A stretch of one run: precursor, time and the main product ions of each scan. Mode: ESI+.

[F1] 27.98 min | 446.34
144.0956=10
236.0778=100
237.1041=6
285.2433=23
428.3553=48
429.3626=9

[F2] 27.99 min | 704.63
236.1493=7
428.3633=36
429.4208=8
446.3257=100
447.3612=23
448.2907=13
456.4506=9
457.3754=4
466.2892=20
467.3613=4
474.3984=28
476.2095=57
477.3928=13
494.3638=70
495.4411=19
687.2881=6

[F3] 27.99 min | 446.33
144.1118=8
236.1164=100
237.1078=6
285.1706=29
428.3888=49
429.3791=9

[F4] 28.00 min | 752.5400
466.3030=4
476.3041=52
477.3082=13
494.3539=100
495.4217=25
522.3670=6

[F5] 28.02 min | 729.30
221.1259=20
265.1039=51
267.2556=11
271.1266=44
309.1796=41
315.1792=61
353.1006=36
397.2185=15
415.3295=10
421.3923=12
441.3345=15
459.1058=21
465.4348=14
485.2770=10
503.1957=13
509.3765=12
547.3146=100
553.3627=15
597.3429=22
641.3173=38
685.3200=36
711.2357=12

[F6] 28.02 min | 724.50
236.1102=5
448.2916=55
449.3965=13
466.3083=80
467.3229=22
476.3146=57
477.2637=14
494.3325=100
495.3666=27
706.1609=4

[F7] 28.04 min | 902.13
285.1906=49
333.1972=14
543.3864=26
559.4105=6
561.2877=100
705.2820=11

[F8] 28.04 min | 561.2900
161.1335=9
175.1401=6
231.1780=5
241.1246=28
259.1866=52
285.2302=100
315.2426=9
333.2515=36
469.2686=4
542.6750=4
543.4529=46

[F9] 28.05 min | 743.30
265.0963=68
267.2113=12
285.1196=73
309.1446=31
311.1575=13
328.9855=77
353.0965=42
372.8727=11
397.2646=27
441.1071=26
459.2701=13
460.8373=17
485.3127=22
503.2873=28
523.2893=14
547.2411=98
567.4467=20
611.1064=22
655.4318=61
666.2307=29
699.4166=100
724.9016=15

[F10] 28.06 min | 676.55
236.1389=5
325.3360=5
428.3415=45
429.3804=12
446.2936=100
447.3561=24
448.2992=56
449.2858=13
466.2698=81
467.4032=22

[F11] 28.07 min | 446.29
144.1719=8
236.1425=100
237.0602=6
285.2829=23
428.3969=48
429.2547=10

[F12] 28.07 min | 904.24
285.2224=50
286.2171=8
333.1943=16
543.4353=24
544.4485=8
561.3290=100
562.3577=32
705.3335=11
706.4372=4
722.5679=6
723.2189=7

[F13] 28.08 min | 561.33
161.1342=9
175.1018=7
231.2283=7
241.0980=32
259.1159=49
285.2116=100
286.2509=6
315.2351=9
333.1799=36
543.4050=44
544.5027=5

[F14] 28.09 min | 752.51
448.3161=5
466.3420=5
476.2939=55
477.3015=14
494.3056=100
495.3641=26
522.4457=5

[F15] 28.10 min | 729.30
221.1133=15
223.1525=8
265.1472=45
271.1017=49
309.1787=35
315.0775=71
327.2656=8
353.1617=33
397.2445=9
421.3217=10
441.1129=15
459.2712=20
465.3110=13
485.0436=13
503.5839=10
529.2094=9
547.2098=100
553.2894=16
597.2508=14
641.4103=49
685.3599=54
710.9323=9

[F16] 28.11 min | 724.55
236.1751=5
448.2533=60
449.3738=15
466.3162=92
467.3055=21
476.3073=62
477.4205=16
494.2880=100
495.3459=32
706.3734=7

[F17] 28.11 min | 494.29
144.0441=6
200.2516=6
236.1244=100
290.1703=6
333.1588=4
476.2955=67
477.3310=14

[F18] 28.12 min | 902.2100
259.1649=5
283.2410=5
285.1902=79
311.2881=6
313.2862=4
333.2225=23
543.4248=33
559.3810=19
560.9159=42
561.5170=100
705.3792=13
721.7871=5
723.1553=8

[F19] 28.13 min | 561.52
161.0215=9
175.1182=6
231.2464=6
241.1107=31
259.1485=51
285.1601=100
315.1203=5
333.2775=42
469.4625=5
543.3283=51

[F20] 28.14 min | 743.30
221.0933=19
265.1286=31
266.9216=9
285.1603=33
309.1500=46
329.0637=100
353.2169=27
372.9652=11
397.0511=19
435.4498=11
441.1534=16
459.2104=15
479.0832=13
485.3298=10
503.1552=9
523.2496=22
547.1811=78
611.3328=9
655.3953=39
666.1061=37
667.1518=10
699.3430=30

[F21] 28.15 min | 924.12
305.1794=17
307.2431=8
333.2330=36
334.1994=6
335.2261=45
337.3352=6
473.3657=6
489.4081=5
491.3477=13
563.3897=8
565.3953=30
581.3716=41
582.5726=23
583.4757=100
646.3273=4
725.2919=8
726.3522=5
727.3409=19
742.5646=5
744.4676=4
745.3188=4

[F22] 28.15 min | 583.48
229.1923=11
231.0768=11
241.0861=9
257.2462=9
259.2196=11
285.1123=9
309.1657=10
333.1641=10
335.3022=26
351.3252=8
377.2884=8
395.3553=13
419.2355=8
473.4435=24
487.3436=8
490.4656=23
491.4636=76
509.4823=31
527.5181=9
547.5491=12
564.5016=9
565.4208=100

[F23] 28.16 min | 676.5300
236.1108=5
325.2127=5
345.1769=4
428.3440=45
429.4238=10
446.3240=100
447.3461=26
448.3074=50
449.4157=13
466.3137=80
467.3080=20

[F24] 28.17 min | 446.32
144.0659=8
236.1617=100
237.2063=7
285.2342=28
325.1407=7
428.2748=51
429.4046=12

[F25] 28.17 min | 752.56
466.3359=4
476.3400=54
477.3284=14
494.3326=100
495.3056=27
522.3886=7

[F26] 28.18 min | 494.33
144.1075=6
236.1888=100
237.2545=7
475.2281=5
476.2273=67
477.4026=25

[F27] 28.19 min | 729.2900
221.0241=26
264.9763=38
271.1765=60
309.0396=46
311.1799=12
315.1034=67
353.0685=33
371.1829=9
397.1467=15
415.2734=10
421.0961=12
441.2708=24
459.3132=24
465.3376=15
485.1118=12
529.3002=10
547.3060=100
553.3001=14
597.2543=12
623.1107=13
641.2820=46
685.2690=36

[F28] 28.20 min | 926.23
305.1460=4
307.2065=6
333.2343=10
335.1743=44
336.2287=7
337.3134=7
473.2819=5
491.3290=12
565.3727=24
566.4070=9
583.3958=100
584.3768=31
585.4578=7
651.3029=13
679.3765=5
727.3178=14
728.3346=6
745.1940=6

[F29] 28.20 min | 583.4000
213.1688=7
229.1688=7
231.2151=9
241.1171=6
333.0927=8
335.2441=21
337.2029=17
353.3142=6
379.3092=6
381.2438=6
407.2244=6
431.2477=6
473.3622=31
475.3231=6
491.3378=89
492.4195=26
499.2515=7
509.3613=22
510.4446=9
527.3041=8
565.3690=100
566.4654=28

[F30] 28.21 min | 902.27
259.2476=5
283.2399=9
285.1586=74
286.1978=5
311.2854=7
333.2301=19
541.3773=8
543.4109=25
559.3311=27
560.5038=18
561.3387=100
703.3868=4
705.4435=9
720.7601=5
721.7781=4
722.8417=6

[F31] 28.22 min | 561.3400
161.1054=8
175.1523=5
231.1432=7
241.1841=23
259.0732=47
285.2666=100
286.1890=4
315.2357=5
333.2816=36
542.5629=10
543.3638=42

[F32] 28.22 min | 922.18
305.1810=26
333.2087=46
335.2606=8
471.3782=6
489.4180=10
563.3837=19
581.3513=100
725.3538=19
743.0281=6

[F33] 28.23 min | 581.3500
213.1106=9
215.0284=7
229.2177=8
231.2236=7
241.2130=11
243.2093=9
257.1422=8
259.0598=8
277.2549=7
305.1984=20
307.1705=9
309.2840=7
331.2369=11
333.2702=36
335.3130=17
379.1693=8
391.3509=8
471.3624=30
489.4009=67
497.3411=8
507.3875=15
563.3883=100

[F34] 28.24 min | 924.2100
305.1861=34
307.2957=6
331.1292=5
333.2015=61
334.2603=13
335.2466=45
337.3406=6
471.3895=8
473.4315=6
489.3307=10
491.4410=10
563.3549=22
564.4230=9
565.5114=20
581.3576=100
582.3939=38
583.4580=88
725.3079=23
726.3519=9
727.4026=14
742.5220=5
743.1759=8

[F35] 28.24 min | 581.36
213.2008=17
239.2379=11
257.1161=17
259.2161=14
305.2542=30
331.2445=21
333.3555=32
335.3280=28
353.3395=18
373.3943=13
375.3730=11
377.3019=11
379.2757=13
453.4155=14
467.2572=13
471.4650=32
489.3901=100
490.3370=13
507.3399=24
511.2411=17
563.4221=84
564.4459=46

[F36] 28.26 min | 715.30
221.0621=25
257.0693=38
265.1177=62
301.1999=93
309.1460=44
353.2211=41
388.8928=12
397.2213=31
415.4568=15
441.2710=18
451.3499=15
459.1858=28
477.5604=12
484.7439=10
503.3286=14
529.5605=9
539.4387=11
547.2491=100
627.2885=48
671.3925=66
696.4841=17
697.3616=13

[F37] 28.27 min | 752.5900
476.2975=53
477.3449=14
494.3419=100
495.2955=27
522.4153=6

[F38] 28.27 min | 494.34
143.9877=7
236.1026=100
237.1072=7
290.1230=8
476.2805=73
477.3578=13

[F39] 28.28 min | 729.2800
221.0492=21
265.1046=42
271.1498=50
309.1976=34
315.1911=75
353.1110=54
397.1567=20
415.2192=9
421.3174=10
441.2162=15
465.4436=13
485.2625=15
503.3948=10
509.2369=20
529.2884=10
547.1961=100
553.4238=12
579.2132=11
597.3234=12
641.3642=39
685.3708=48
710.7407=10

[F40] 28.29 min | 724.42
236.1538=5
448.2823=61
449.3453=17
466.3094=88
467.4259=22
476.3209=60
477.3468=18
494.2736=100
495.3845=30
706.2597=11

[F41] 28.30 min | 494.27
236.1736=100
290.2141=8
476.3813=88
477.4160=13

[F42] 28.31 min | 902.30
259.2695=4
283.2336=14
285.2080=95
286.2331=7
311.2409=13
313.3346=4
333.1939=20
541.3275=16
542.3665=7
543.4015=29
559.3656=61
560.5529=34
561.3574=100
703.2767=10
704.4184=7
705.3375=13
720.3014=4
721.1769=10
722.2377=6
723.2476=5
883.5335=4

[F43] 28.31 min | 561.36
161.0390=8
175.0718=4
231.2732=6
241.1767=24
259.1209=50
283.1337=5
285.2039=100
286.2377=5
315.2072=8
333.2039=29
542.4286=16
543.4797=39

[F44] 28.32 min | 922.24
305.1815=27
333.2258=49
335.2408=8
471.3123=5
489.3434=10
563.4588=17
581.3614=100
725.2798=23
743.0612=7

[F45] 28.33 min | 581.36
197.1670=8
213.0638=11
231.1466=14
239.1270=9
241.1336=12
243.2240=9
257.1616=8
259.1621=16
281.1549=8
305.2436=34
307.2365=16
321.2805=8
331.2591=12
333.2277=40
335.3160=17
365.2527=12
405.4033=9
471.4500=27
489.4090=77
497.4770=8
507.3785=20
563.3172=100

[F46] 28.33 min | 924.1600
305.1638=22
306.2103=4
333.2136=52
334.2817=11
335.3423=14
471.3004=4
489.3778=9
563.3875=18
564.4391=7
565.4338=5
581.3712=100
582.3843=33
583.5098=16
725.2884=20
726.3223=9
743.0848=11

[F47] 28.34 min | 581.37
213.0581=14
215.0640=11
225.1158=11
229.0410=13
231.0780=16
239.2761=14
241.2312=17
259.1943=18
305.2198=22
331.2692=10
333.1622=35
335.2906=21
365.2476=10
405.3635=14
471.3809=45
472.2609=12
489.3125=87
490.3037=26
497.4052=15
507.5014=26
563.4002=100
564.3957=36

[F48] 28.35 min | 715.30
221.0872=27
257.0856=52
265.1322=33
301.1251=63
309.1121=54
353.0826=39
397.2665=11
433.2441=10
441.1494=9
451.0242=15
459.3226=10
485.0305=14
495.4156=12
503.0918=11
521.2598=9
539.2584=17
547.3193=100
583.4060=15
608.8425=12
627.3113=48
671.3636=60
696.5091=15

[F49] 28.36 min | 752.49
448.3533=4
466.4001=5
476.3058=52
477.3355=13
494.3281=100
495.3362=28
522.3983=7
752.4963=18

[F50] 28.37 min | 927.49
335.2460=17
336.2249=13
337.2215=6
489.2831=8
492.3336=4
517.2267=5
565.3821=5
566.3752=9
567.4026=7
583.5190=19
584.4670=42
585.4005=36
586.4877=8
651.2836=100
652.3091=27
679.2795=48
680.2889=16
728.3578=8
729.3364=5
746.0956=5
765.4081=9

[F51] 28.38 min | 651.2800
347.1587=8
405.1269=13
489.1924=100
490.2751=22

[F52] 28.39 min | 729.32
220.9708=26
223.1364=14
264.9699=65
267.0833=13
271.1340=54
309.1926=65
315.0059=83
353.2093=38
397.1595=39
421.3486=16
441.1892=13
459.1694=14
465.4062=11
503.3494=31
509.4297=19
529.2022=16
535.1669=10
547.1945=100
597.1942=34
622.7851=16
641.2448=36
685.3463=83

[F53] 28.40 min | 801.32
223.1549=7
265.0002=16
267.1973=6
309.1587=21
311.1959=9
327.2234=6
343.1103=41
353.0789=13
371.2097=6
397.2198=16
459.3753=11
485.2234=14
519.1462=6
547.3940=9
591.2275=100
625.3665=9
651.3794=7
669.4086=7
695.1003=7
713.4529=25
719.8885=6
757.4095=30

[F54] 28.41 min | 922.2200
305.1747=25
331.2293=4
333.1973=44
335.2754=8
471.3080=6
489.3074=11
563.3899=19
581.3687=100
725.2654=20
743.2655=5

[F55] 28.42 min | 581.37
213.0924=10
215.0361=11
231.1223=12
239.2242=14
241.1912=23
259.2327=19
305.1651=33
307.3085=16
331.2930=16
333.3203=25
335.2675=32
343.1632=11
351.3046=17
359.3257=10
361.2946=10
375.3392=11
471.4846=43
489.2899=92
497.4968=13
507.4207=16
545.3143=13
563.3957=100

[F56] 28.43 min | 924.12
305.1514=28
306.2966=4
333.2295=52
334.2214=9
335.1904=10
471.3583=6
489.3245=11
563.3431=20
564.3612=6
581.3492=100
582.3746=30
725.2330=19
726.3591=8
742.4708=7
743.2346=6

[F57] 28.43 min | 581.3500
199.0777=11
213.1927=12
229.0992=16
231.2259=10
239.1664=19
241.1841=27
259.2357=17
281.2867=12
283.2297=14
305.1983=24
325.3203=10
333.2949=29
335.2558=23
353.4249=10
379.3060=14
453.3137=12
471.2741=43
489.3640=94
490.3249=26
507.4283=21
563.4115=100
564.4671=27

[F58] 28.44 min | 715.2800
219.1318=9
221.0248=23
257.1647=56
265.0717=29
301.1063=50
309.1509=41
353.2095=32
397.3086=21
407.2012=10
451.1398=12
459.1243=16
477.2595=9
485.1136=8
495.4105=14
503.3035=11
521.0645=16
528.8755=8
547.2064=100
583.3303=20
627.3981=35
671.3698=50
697.2652=16

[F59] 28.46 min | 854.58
478.3463=6
518.2363=6
526.3061=53
527.5144=14
528.3852=57
529.3914=10
544.3250=47
545.4366=15
546.3614=88
547.3573=17
600.3085=16
680.3948=12
704.4719=31
705.4426=10
722.3404=6
744.4297=24
745.5541=9
776.5158=100
777.4808=40
784.4855=18
785.5258=9
826.5578=5

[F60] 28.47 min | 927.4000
335.2520=8
336.2191=6
489.2024=9
517.2426=4
566.3845=5
583.4317=8
584.4145=21
585.4412=17
651.2813=100
652.3113=26
679.3237=47
680.2832=14
728.3971=4
765.3848=9

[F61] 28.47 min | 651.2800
347.1623=9
405.1391=14
489.2007=100
490.2120=21

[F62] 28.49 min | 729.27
221.0643=27
265.0894=34
267.0998=21
271.0966=64
309.0756=47
314.9818=99
353.2031=65
397.0425=39
399.3387=12
441.1210=21
459.2880=15
465.3359=22
485.0168=15
491.1324=27
503.3068=33
509.3745=16
529.2862=16
547.2917=100
597.3536=34
641.4276=65
685.3006=52
711.3378=18

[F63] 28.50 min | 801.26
265.2064=12
293.1640=5
298.7493=6
309.1090=28
311.1385=7
327.1835=6
343.1874=35
353.3192=22
397.2227=17
415.0472=7
419.5034=5
440.9919=16
459.2612=5
485.2144=8
493.3575=5
503.3119=20
547.1423=8
591.3003=100
636.9073=6
669.2555=9
713.3318=9
757.4897=20

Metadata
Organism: Ostreococcus marinus
Instrument: LTQ XL
Preparation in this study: Total lipid extracts of phytoplankton cultures analysed by LC-MS on an LTQ XL in positive ion mode.
Study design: Total lipid extracts of five marine eukaryotic phytoplankton cultures were profiled by intact polar lipid mass spectrometry in positive mode. The design compares lipid profiles across different phytoplankton species, with one Pelagomonas culture grown without iron.
Sample: method: LTQ XL, positive mode; extract: total lipid extract
Project: Eukaryotic marine phytoplankton cultures total lipid extracts positive mode
Tags: intact polar lipids, eukaryotic marine phytoplankton, phytoplankton cultures, lipids
Repository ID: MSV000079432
